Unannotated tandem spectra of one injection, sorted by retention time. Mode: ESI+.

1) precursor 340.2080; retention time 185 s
mz | relative abundance
89.060 | 999
90.066 | 69
107.072 | 87
124.080 | 83
133.085 | 649
134.089 | 106
155.100 | 152
164.104 | 150
177.113 | 786
178.114 | 160
181.045 | 68
186.122 | 77
199.130 | 132
221.121 | 98
221.139 | 89
270.888 | 72
308.915 | 73
310.089 | 154
321.909 | 96
327.204 | 106
328.103 | 69
340.212 | 85

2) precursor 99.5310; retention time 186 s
mz | relative abundance
79.020 | 999

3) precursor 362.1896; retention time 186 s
mz | relative abundance
89.060 | 9
133.087 | 29
144.077 | 11
166.092 | 17
174.074 | 11
193.063 | 17
196.894 | 9
245.070 | 11
264.083 | 9
284.179 | 13
300.372 | 11
307.910 | 15
333.881 | 9
338.172 | 12
344.978 | 9
351.139 | 11
351.193 | 10
354.948 | 9
359.685 | 25
360.186 | 39
360.688 | 11
362.192 | 999

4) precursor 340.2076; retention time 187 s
mz | relative abundance
89.059 | 193
103.037 | 239
107.043 | 198
113.057 | 254
124.080 | 303
133.087 | 999
164.029 | 164
177.113 | 130
201.009 | 181
201.051 | 288
211.144 | 213
214.913 | 259
219.078 | 120
221.134 | 159
230.903 | 227
246.104 | 98
291.698 | 239
310.937 | 169
315.977 | 340
326.373 | 286
338.149 | 139
338.178 | 261

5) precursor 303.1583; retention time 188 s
mz | relative abundance
161.099 | 54
176.056 | 56
192.992 | 49
202.953 | 64
212.049 | 46
229.093 | 46
233.096 | 61
247.018 | 64
249.054 | 101
260.926 | 58
263.314 | 48
265.032 | 48
267.158 | 75
268.917 | 52
274.131 | 50
280.145 | 62
284.178 | 51
286.061 | 52
290.941 | 57
291.113 | 52
301.151 | 67
303.161 | 999

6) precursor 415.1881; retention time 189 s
mz | relative abundance
189.045 | 50
207.052 | 102
233.068 | 161
251.081 | 163
277.096 | 131
278.096 | 41
291.860 | 28
321.120 | 29
348.161 | 35
348.663 | 41
350.864 | 42
368.883 | 28
370.169 | 87
370.675 | 41
381.195 | 97
382.214 | 29
384.212 | 44
392.187 | 999
392.689 | 430
393.189 | 75
394.174 | 33
413.263 | 28

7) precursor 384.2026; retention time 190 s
mz | relative abundance
89.061 | 29
133.087 | 9
133.099 | 9
166.089 | 21
177.109 | 15
181.033 | 11
221.141 | 16
233.069 | 10
241.119 | 14
263.101 | 16
296.837 | 11
327.194 | 12
330.088 | 9
336.927 | 11
351.153 | 15
365.100 | 10
366.915 | 9
369.905 | 9
373.215 | 24
381.694 | 58
382.197 | 25
384.204 | 999

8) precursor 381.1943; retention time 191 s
mz | relative abundance
133.086 | 223
177.109 | 173
240.108 | 118
240.930 | 130
244.973 | 107
254.147 | 96
271.113 | 140
283.183 | 173
292.907 | 107
293.039 | 94
311.229 | 143
325.992 | 108
328.843 | 104
331.085 | 107
344.097 | 94
350.884 | 96
359.176 | 133
359.684 | 116
362.192 | 117
373.211 | 127
379.166 | 101
381.196 | 999

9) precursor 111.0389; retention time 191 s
mz | relative abundance
79.018 | 921
88.020 | 250
91.029 | 999
97.991 | 671

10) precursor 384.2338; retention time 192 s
mz | relative abundance
87.044 | 48
89.061 | 769
107.072 | 50
117.090 | 36
131.068 | 50
133.086 | 999
134.088 | 63
155.100 | 112
164.104 | 45
177.112 | 501
178.113 | 29
195.125 | 33
199.125 | 114
219.126 | 54
221.138 | 136
239.144 | 53
243.150 | 40
283.171 | 77
284.176 | 30
309.197 | 44
327.198 | 61
384.228 | 27

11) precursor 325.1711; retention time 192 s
mz | relative abundance
103.077 | 63
133.074 | 27
155.066 | 27
169.042 | 30
178.053 | 22
178.121 | 21
241.160 | 20
251.094 | 21
267.099 | 30
289.085 | 21
290.894 | 31
299.099 | 27
300.942 | 24
304.990 | 23
306.889 | 22
308.386 | 21
315.675 | 23
315.901 | 29
322.673 | 33
323.159 | 40
323.667 | 49
325.172 | 999

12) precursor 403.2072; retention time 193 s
mz | relative abundance
89.061 | 83
133.086 | 140
166.089 | 32
177.113 | 51
189.044 | 37
196.085 | 62
207.055 | 48
217.104 | 20
233.068 | 75
251.076 | 47
254.138 | 23
262.125 | 47
277.095 | 66
283.173 | 50
307.137 | 21
321.116 | 28
336.882 | 22
381.194 | 66
382.203 | 20
395.226 | 104
395.731 | 46
403.210 | 999

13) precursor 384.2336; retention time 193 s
mz | relative abundance
89.059 | 999
107.071 | 346
124.079 | 183
133.086 | 930
134.091 | 221
151.095 | 184
177.110 | 786
178.122 | 377
199.121 | 359
202.149 | 176
221.140 | 362
237.127 | 225
245.869 | 207
265.164 | 241
266.971 | 212
280.861 | 212
283.170 | 197
347.073 | 176
350.877 | 184
358.208 | 178
367.870 | 217
376.857 | 181

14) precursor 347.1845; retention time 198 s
mz | relative abundance
120.082 | 156
189.044 | 130
211.067 | 161
221.922 | 123
228.156 | 113
237.093 | 140
237.862 | 144
247.081 | 125
254.878 | 156
259.036 | 206
263.882 | 171
270.936 | 166
277.087 | 180
294.081 | 142
300.999 | 190
306.910 | 518
312.936 | 113
327.882 | 161
329.867 | 125
329.897 | 147
333.802 | 286
347.184 | 999

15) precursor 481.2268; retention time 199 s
mz | relative abundance
189.042 | 124
207.053 | 157
233.069 | 194
234.069 | 29
251.081 | 217
277.096 | 221
303.111 | 43
321.124 | 36
374.816 | 31
392.185 | 40
414.202 | 74
414.697 | 47
436.212 | 141
436.713 | 56
447.234 | 139
447.735 | 128
448.235 | 37
450.245 | 135
450.744 | 32
458.225 | 999
458.726 | 314
459.225 | 191

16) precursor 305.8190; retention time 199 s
mz | relative abundance
146.096 | 39
161.066 | 28
174.074 | 83
175.084 | 61
177.115 | 30
189.049 | 70
196.086 | 53
207.054 | 79
213.888 | 36
218.096 | 92
230.942 | 29
233.069 | 244
240.109 | 72
251.080 | 31
258.909 | 36
261.098 | 30
267.088 | 57
277.095 | 138
278.103 | 28
286.936 | 41
293.142 | 49
305.818 | 999

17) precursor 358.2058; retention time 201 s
mz | relative abundance
89.082 | 222
103.105 | 999
133.120 | 280
134.122 | 219
147.139 | 338
167.110 | 306
173.138 | 222
177.161 | 277
209.199 | 421
211.182 | 436
217.176 | 257
239.199 | 245
249.177 | 214
253.016 | 208
262.987 | 228
271.990 | 228
281.004 | 387
288.970 | 289
299.987 | 289
308.987 | 349
310.753 | 344
356.389 | 243

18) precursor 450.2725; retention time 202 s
mz | relative abundance
87.067 | 115
89.083 | 841
102.094 | 49
117.121 | 64
124.114 | 78
131.106 | 38
133.121 | 999
134.122 | 38
155.139 | 73
164.147 | 68
168.149 | 38
175.143 | 84
177.158 | 777
178.165 | 46
195.175 | 35
199.178 | 181
221.195 | 243
239.215 | 32
243.218 | 52
283.246 | 94
327.290 | 85
371.324 | 38

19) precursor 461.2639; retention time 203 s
mz | relative abundance
87.046 | 53
89.062 | 511
133.086 | 999
144.072 | 88
166.091 | 206
175.096 | 72
177.111 | 385
178.118 | 70
188.101 | 280
199.124 | 65
210.118 | 143
221.134 | 77
232.127 | 89
254.142 | 167
261.131 | 71
265.157 | 54
283.172 | 81
327.197 | 54
332.869 | 64
349.181 | 53
437.238 | 54
461.263 | 258

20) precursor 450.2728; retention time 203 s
mz | relative abundance
89.059 | 518
90.063 | 218
107.070 | 238
110.071 | 283
117.061 | 298
127.110 | 253
133.087 | 999
133.113 | 343
177.115 | 676
186.114 | 293
207.048 | 245
211.094 | 245
221.142 | 243
286.945 | 240
332.910 | 218
360.839 | 270
377.077 | 255
391.388 | 245
396.856 | 386
420.354 | 253
429.834 | 290
445.463 | 285

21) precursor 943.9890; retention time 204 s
mz | relative abundance
133.086 | 44
176.912 | 32
177.116 | 34
205.049 | 27
263.150 | 32
326.894 | 24
328.093 | 23
328.214 | 24
351.227 | 23
353.071 | 22
392.820 | 24
393.124 | 22
512.144 | 26
529.327 | 22
563.763 | 27
634.187 | 27
724.638 | 36
750.452 | 27
771.164 | 27
831.608 | 23
855.523 | 23
943.987 | 999

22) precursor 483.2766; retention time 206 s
mz | relative abundance
89.060 | 999
133.087 | 898
167.091 | 187
177.111 | 206
188.110 | 167
195.064 | 158
221.139 | 238
254.139 | 158
306.904 | 160
332.867 | 213
348.946 | 196
350.881 | 261
368.875 | 344
374.821 | 299
391.278 | 167
392.829 | 511
410.842 | 203
428.854 | 244
444.848 | 178
446.862 | 637
464.872 | 506
465.874 | 195

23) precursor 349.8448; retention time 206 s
mz | relative abundance
89.060 | 30
133.086 | 15
161.069 | 17
174.071 | 27
189.043 | 74
196.085 | 38
207.054 | 27
218.099 | 31
233.068 | 94
234.077 | 14
240.111 | 70
249.115 | 13
251.079 | 40
262.127 | 37
277.096 | 82
279.099 | 12
284.134 | 36
306.152 | 12
321.127 | 37
349.846 | 999

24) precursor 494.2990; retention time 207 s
mz | relative abundance
87.045 | 50
89.060 | 551
107.069 | 41
117.094 | 40
131.069 | 60
133.086 | 999
133.113 | 48
134.090 | 114
155.098 | 71
164.105 | 78
175.095 | 67
177.112 | 686
178.117 | 52
199.129 | 73
221.137 | 404
239.148 | 87
243.156 | 52
265.163 | 49
283.176 | 84
327.203 | 127
371.227 | 40
494.304 | 68

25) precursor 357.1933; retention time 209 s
mz | relative abundance
89.060 | 999
126.042 | 223
133.085 | 581
152.057 | 337
161.066 | 358
163.028 | 267
170.069 | 279
175.083 | 370
217.091 | 219
218.096 | 234
233.071 | 846
233.784 | 257
240.112 | 455
255.877 | 234
262.926 | 474
272.085 | 232
277.099 | 684
283.176 | 319
284.130 | 236
309.893 | 236
328.162 | 319
336.162 | 292

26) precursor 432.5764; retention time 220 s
mz | relative abundance
80.055 | 35
87.044 | 32
89.060 | 586
102.067 | 34
111.072 | 34
124.079 | 76
133.085 | 999
134.089 | 80
144.078 | 42
146.094 | 32
155.099 | 87
164.103 | 59
175.095 | 99
177.111 | 481
178.117 | 50
199.125 | 43
221.137 | 155
239.150 | 57
265.167 | 46
283.173 | 115
309.190 | 34
327.204 | 61

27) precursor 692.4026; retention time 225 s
mz | relative abundance
89.061 | 388
131.070 | 155
133.086 | 999
134.090 | 106
161.113 | 90
175.099 | 159
177.113 | 692
199.125 | 79
221.138 | 458
223.153 | 127
239.145 | 134
243.148 | 136
265.171 | 93
283.171 | 104
287.179 | 90
309.191 | 145
327.206 | 152
415.256 | 125
428.279 | 88
573.357 | 96
689.378 | 193
689.916 | 168

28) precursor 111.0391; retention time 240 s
mz | relative abundance
90.020 | 519
97.026 | 387
100.034 | 999
102.991 | 440

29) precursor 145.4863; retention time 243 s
mz | relative abundance
106.960 | 221
107.964 | 208
111.958 | 183
115.005 | 160
115.969 | 593
121.970 | 229
126.043 | 208
129.059 | 162
133.979 | 999
134.899 | 67
142.983 | 133

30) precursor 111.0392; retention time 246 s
mz | relative abundance
79.018 | 305
87.000 | 42
88.024 | 999
97.029 | 264
99.874 | 40
100.032 | 401

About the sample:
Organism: Homo sapiens
Instrument: maXis
Preparation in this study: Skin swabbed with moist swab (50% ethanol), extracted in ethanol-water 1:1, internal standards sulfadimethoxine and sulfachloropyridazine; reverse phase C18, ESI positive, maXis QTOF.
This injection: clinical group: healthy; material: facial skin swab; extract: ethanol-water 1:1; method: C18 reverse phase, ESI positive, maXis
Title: Shiseido skin samples
Repository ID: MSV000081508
